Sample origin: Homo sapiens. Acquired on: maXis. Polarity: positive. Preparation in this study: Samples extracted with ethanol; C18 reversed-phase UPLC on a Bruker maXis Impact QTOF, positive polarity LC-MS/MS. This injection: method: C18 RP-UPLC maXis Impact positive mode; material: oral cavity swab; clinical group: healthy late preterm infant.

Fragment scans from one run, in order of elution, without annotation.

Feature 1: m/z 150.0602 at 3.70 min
77.037:22 95.047:27 105.033:100 106.036:8

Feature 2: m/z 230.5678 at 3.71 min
77.037:8 95.047:10 105.032:100 106.035:11 149.057:53 150.060:7 160.988:11 163.024:4 178.998:26 197.009:48 198.012:3 215.019:62 216.022:6

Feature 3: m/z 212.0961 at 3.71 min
77.037:7 95.047:9 105.032:100 106.035:10 149.057:51 150.061:6

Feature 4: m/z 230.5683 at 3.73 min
77.037:9 95.048:13 105.032:100 106.036:9 116.999:3 149.057:43 150.060:6 160.988:10 163.026:4 178.999:23 197.009:39 198.013:3 215.019:61 216.023:5

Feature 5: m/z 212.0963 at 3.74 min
77.037:6 95.047:9 105.032:100 106.035:10 149.057:49 150.060:5

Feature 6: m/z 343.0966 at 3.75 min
105.031:100 106.034:6 149.058:3 163.025:3 163.073:83 164.077:11 173.078:3 178.997:4 181.045:14 197.010:5 215.019:6 229.075:3 267.054:4 283.021:7

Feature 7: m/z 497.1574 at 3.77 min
125.058:5 151.036:100 152.040:10 153.052:11 154.060:5 169.047:11 185.078:26 186.081:3 285.061:5 289.135:3 295.077:8

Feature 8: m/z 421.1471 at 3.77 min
105.033:5 149.058:24 167.070:3 197.009:5 211.061:14 211.091:4 215.019:6 217.076:4 229.072:50 230.073:5 247.081:100 248.085:11 267.049:7 285.061:6 421.148:14

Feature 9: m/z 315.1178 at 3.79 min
105.031:42 149.057:100 150.061:11

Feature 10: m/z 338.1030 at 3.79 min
95.049:18 105.031:100 109.064:21 121.022:22 143.070:18 145.063:19 149.059:48 165.090:18 179.003:18 197.009:50 204.135:30 215.019:47 247.079:38 257.067:20 265.081:25 285.064:55 318.198:43 320.190:20 335.184:17 336.214:94 338.102:82

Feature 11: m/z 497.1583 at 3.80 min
105.030:4 149.058:4 151.036:100 152.040:9 153.053:10 169.047:12 185.078:30 197.011:6 215.019:9 247.081:7 251.159:34 252.162:6 261.102:4 267.049:17 267.125:8 267.151:28 268.154:3 285.061:16 287.078:4 287.117:4 289.136:6 295.079:4 301.089:5 303.025:8 469.243:4

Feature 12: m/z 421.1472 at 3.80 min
105.031:12 149.057:28 150.060:3 178.999:4 180.985:6 197.008:6 211.062:10 215.019:12 217.077:6 229.071:36 230.076:9 233.080:4 247.047:5 247.082:100 248.084:7 249.085:5 267.047:4 267.122:4 283.079:3 285.056:8 285.132:8 419.232:5 421.148:8

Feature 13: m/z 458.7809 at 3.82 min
89.059:12 102.065:4 109.025:3 133.083:15 177.109:5 232.067:4 233.075:27 233.111:8 234.077:4 249.141:6 251.158:100 252.160:7

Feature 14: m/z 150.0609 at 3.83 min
77.038:18 95.046:22 105.033:100 106.038:7

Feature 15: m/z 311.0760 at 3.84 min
92.048:17 105.032:3 108.042:36 110.058:3 127.048:3 141.051:4 149.058:5 154.059:9 155.066:8 156.009:38 156.074:100 157.077:7 173.056:7 218.019:7 230.077:5 245.100:12 311.076:20

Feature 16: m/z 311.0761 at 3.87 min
92.048:23 108.042:38 110.058:3 125.056:3 127.048:4 141.051:4 154.059:11 155.066:8 156.009:41 156.074:100 157.077:7 173.056:7 218.020:8 230.077:4 245.100:11 311.076:16

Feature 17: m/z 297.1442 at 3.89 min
105.032:19 105.068:6 107.046:5 131.046:5 132.053:6 133.061:5 159.113:5 160.989:12 163.031:5 163.072:5 178.999:37 197.008:62 198.014:8 199.071:10 211.071:67 212.076:13 215.019:100 216.023:9 223.080:5 225.087:18 233.030:6 237.086:9 241.081:10 247.080:5 267.051:6 279.142:5 285.060:9 295.150:10

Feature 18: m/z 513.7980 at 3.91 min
89.058:100 95.083:17 102.065:24 103.036:21 105.032:24 107.084:17 109.099:44 119.085:22 123.078:17 127.036:30 133.083:96 134.089:18 135.114:61 144.075:18 145.047:18 146.093:17 149.054:24 151.147:22 175.144:24 177.098:29 193.156:83 211.167:98 233.071:34 240.107:23 277.098:54 303.119:22 305.130:18 307.148:19

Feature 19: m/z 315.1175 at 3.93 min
105.032:27 107.047:100 108.050:5 133.062:22 145.062:7 147.078:9 149.057:73 150.061:6 161.094:4 187.109:8

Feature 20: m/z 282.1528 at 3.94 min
91.052:4 105.032:11 105.068:14 107.047:100 108.050:7 121.063:8 133.062:62 134.066:6 145.063:11 146.069:6 147.078:38 148.083:5 149.021:5 159.080:4 161.094:11 178.999:6 187.109:16 197.009:7 209.064:4 215.021:10

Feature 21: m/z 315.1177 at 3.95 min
105.031:35 107.047:41 133.062:8 147.076:3 149.057:100 150.061:9

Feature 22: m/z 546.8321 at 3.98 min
89.058:14 124.079:3 133.084:16 177.109:6 233.075:17 233.110:8 337.099:100 338.103:21

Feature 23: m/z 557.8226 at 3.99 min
80.053:11 87.043:7 89.058:72 102.067:12 107.046:6 113.059:6 124.079:15 131.069:7 133.084:100 134.086:8 144.075:29 146.091:8 149.056:14 155.096:19 177.109:40 215.019:6 221.137:13 233.077:10 241.071:7 259.080:29 277.092:40 287.146:6 295.102:7 337.099:17 349.158:9 349.188:7 371.079:8 555.178:16

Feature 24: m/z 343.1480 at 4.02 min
95.083:6 105.031:87 106.034:6 109.099:14 137.093:7 155.104:20 163.073:100 164.076:11 197.007:5 215.018:3

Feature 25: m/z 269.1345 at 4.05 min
81.071:4 105.032:16 105.068:4 109.063:4 109.100:6 123.077:5 127.037:18 133.098:8 139.040:4 141.052:14 149.057:16 149.091:3 151.071:6 155.032:62 156.033:4 169.045:21 170.055:100 171.054:6 178.999:5 197.008:5 209.111:4 215.019:9 237.098:4 249.142:7 267.153:38

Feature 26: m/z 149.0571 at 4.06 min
77.038:26 91.054:3 95.047:35 105.033:100 106.037:10 149.057:16

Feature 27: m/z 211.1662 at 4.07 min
77.037:7 81.068:5 95.046:11 95.083:4 105.032:100 105.067:3 106.034:5 109.099:11 119.083:3 123.078:5 133.100:4 149.058:47 151.109:6

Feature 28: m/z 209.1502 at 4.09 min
77.037:4 95.047:13 105.031:100 105.068:3 106.036:3 149.057:45

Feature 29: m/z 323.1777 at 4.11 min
105.030:3 149.059:3 197.011:4 215.018:7 249.143:22 305.173:5 321.161:5 323.177:100

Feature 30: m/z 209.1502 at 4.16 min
77.038:6 93.069:4 95.047:14 105.031:100 105.068:4 107.083:3 133.098:4 149.056:43 150.062:3

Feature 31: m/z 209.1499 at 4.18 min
77.037:5 95.047:10 105.032:100 133.099:4 149.057:50

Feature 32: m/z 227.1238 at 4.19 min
77.036:6 91.051:15 93.068:11 95.046:14 105.031:100 105.068:7 106.037:5 107.083:13 109.099:8 119.045:18 121.098:10 123.079:7 127.077:6 133.099:6 135.078:5 149.057:50 150.058:7 150.979:5 163.072:5

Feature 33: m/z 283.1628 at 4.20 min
81.068:3 85.026:3 85.063:3 95.045:4 105.032:18 107.046:100 107.080:4 108.051:11 109.061:4 119.083:4 121.063:4 133.028:3 133.063:7 147.043:6 147.077:7 151.074:3 177.087:4 178.998:12 197.008:12 203.053:3 215.019:14 281.167:6

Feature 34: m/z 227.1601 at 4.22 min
79.050:5 91.053:9 99.040:8 105.032:100 107.081:8 109.100:11 115.005:10 117.067:6 119.047:27 120.050:6 121.099:5 123.078:13 133.098:5 149.057:67 149.094:6 151.110:8 163.073:6 197.008:7 203.093:15 221.104:11

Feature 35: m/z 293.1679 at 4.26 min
69.035:6 95.082:5 97.061:11 105.031:11 107.084:10 111.043:5 125.057:18 131.081:6 136.078:6 137.058:6 143.080:6 145.100:6 149.093:7 160.989:19 163.111:10 171.115:8 175.107:6 178.999:15 189.126:6 191.055:8 191.102:7 197.010:28 209.115:18 214.982:5 215.019:37 274.210:7 291.154:9 293.166:100

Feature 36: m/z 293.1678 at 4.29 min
81.070:7 93.066:7 97.062:10 105.034:14 105.068:8 107.082:9 119.085:8 121.064:9 121.099:9 125.058:25 127.108:11 131.082:6 135.114:12 149.094:14 157.094:6 161.095:6 163.108:12 178.996:20 181.119:8 191.103:25 197.010:16 209.060:7 209.113:22 215.019:41 249.141:7 285.058:6 291.154:7 293.168:100

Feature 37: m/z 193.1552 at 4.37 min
79.051:11 81.070:8 91.052:51 93.067:54 94.062:14 95.048:16 95.084:9 103.052:7 105.043:19 105.067:35 107.047:12 107.082:87 108.087:11 111.079:9 117.067:14 119.056:9 119.083:38 120.080:7 122.058:6 123.078:8 133.099:43 135.040:19 135.115:100 136.073:81 136.118:14 145.098:13 147.114:9 175.145:9

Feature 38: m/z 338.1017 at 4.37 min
91.051:10 95.084:11 105.031:27 109.061:10 109.100:10 125.057:13 135.077:17 149.057:13 155.104:17 163.025:15 167.066:100 168.070:12 197.009:34 215.021:25 265.082:12 267.054:11 273.098:21 278.177:11 335.179:20 336.182:66 338.103:61

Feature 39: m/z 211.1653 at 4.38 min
77.037:6 79.053:3 91.052:10 93.068:15 95.047:10 95.084:8 97.063:5 99.041:8 105.032:100 105.068:8 106.035:5 107.083:22 119.083:10 133.098:13 135.114:27 149.057:51 175.145:4

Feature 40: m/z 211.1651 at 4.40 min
71.048:4 77.037:6 79.052:4 81.068:4 91.052:7 93.069:11 95.047:14 95.082:5 99.041:10 105.031:100 105.068:9 106.035:5 107.083:15 119.083:7 133.098:14 135.115:20 149.057:45 150.059:4 152.127:4 175.144:4 209.198:7

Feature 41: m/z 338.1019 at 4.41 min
105.031:32 105.066:20 109.060:20 119.084:29 121.098:23 123.039:29 135.077:41 137.056:39 149.056:19 149.093:24 163.027:23 167.067:25 197.008:29 215.021:24 231.087:20 237.104:22 239.089:19 267.083:23 275.125:30 277.173:53 278.174:50 285.061:20 293.137:21 335.178:38 335.213:33 336.181:84 336.216:52 338.100:100

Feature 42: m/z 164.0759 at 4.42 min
77.037:19 95.047:26 105.033:100 106.037:8

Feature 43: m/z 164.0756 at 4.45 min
77.037:26 95.047:29 105.033:100 106.037:6

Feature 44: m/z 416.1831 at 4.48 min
99.042:7 105.031:17 145.046:5 149.057:100 150.060:10 233.100:6

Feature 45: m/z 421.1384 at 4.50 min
81.066:2 105.030:6 107.084:3 121.101:2 135.076:2 147.113:2 149.053:5 152.989:2 155.105:2 160.988:4 180.986:6 215.020:3 227.065:2 229.068:2 229.144:3 258.097:2 261.104:2 273.090:2 290.118:2 295.080:3 296.081:2 299.113:3 311.045:2 313.090:3 333.094:2 335.177:2 419.231:12 421.139:100

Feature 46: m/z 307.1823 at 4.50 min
95.046:5 105.031:23 105.069:5 121.064:5 123.076:4 131.078:4 133.098:4 135.115:6 137.090:9 145.098:4 147.031:5 149.091:4 150.981:8 159.112:4 161.095:5 215.020:16 305.167:19 307.182:100

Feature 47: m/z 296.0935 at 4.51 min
93.067:8 95.044:11 105.031:100 109.062:6 119.084:6 149.056:43 151.073:7 160.988:7 163.070:39 178.997:26 197.009:40 211.021:6 215.018:79 233.027:5 251.104:5 252.107:19 285.056:8

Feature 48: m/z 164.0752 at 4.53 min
77.037:22 95.047:28 105.032:100 106.035:8

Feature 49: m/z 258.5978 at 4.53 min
77.036:4 95.047:5 105.031:100 106.035:10 133.014:3 160.988:11 163.072:38 164.075:5 178.998:24 180.001:3 191.055:3 197.008:44 198.012:3 211.023:4 215.018:63 216.021:5 229.034:3 233.028:4

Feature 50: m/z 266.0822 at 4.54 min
77.037:4 91.052:4 95.047:10 105.031:100 105.068:4 106.035:7 121.062:5 123.039:4 127.111:7 130.976:19 132.971:5 146.972:5 148.985:17 150.981:74 151.984:7 163.072:16 164.962:4 166.996:4 168.991:34 182.967:7 191.011:13 194.973:5 207.027:5 209.021:33 212.982:15 230.991:9 235.002:6 253.010:21

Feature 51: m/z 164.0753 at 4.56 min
77.037:21 95.047:29 105.033:100 106.037:7
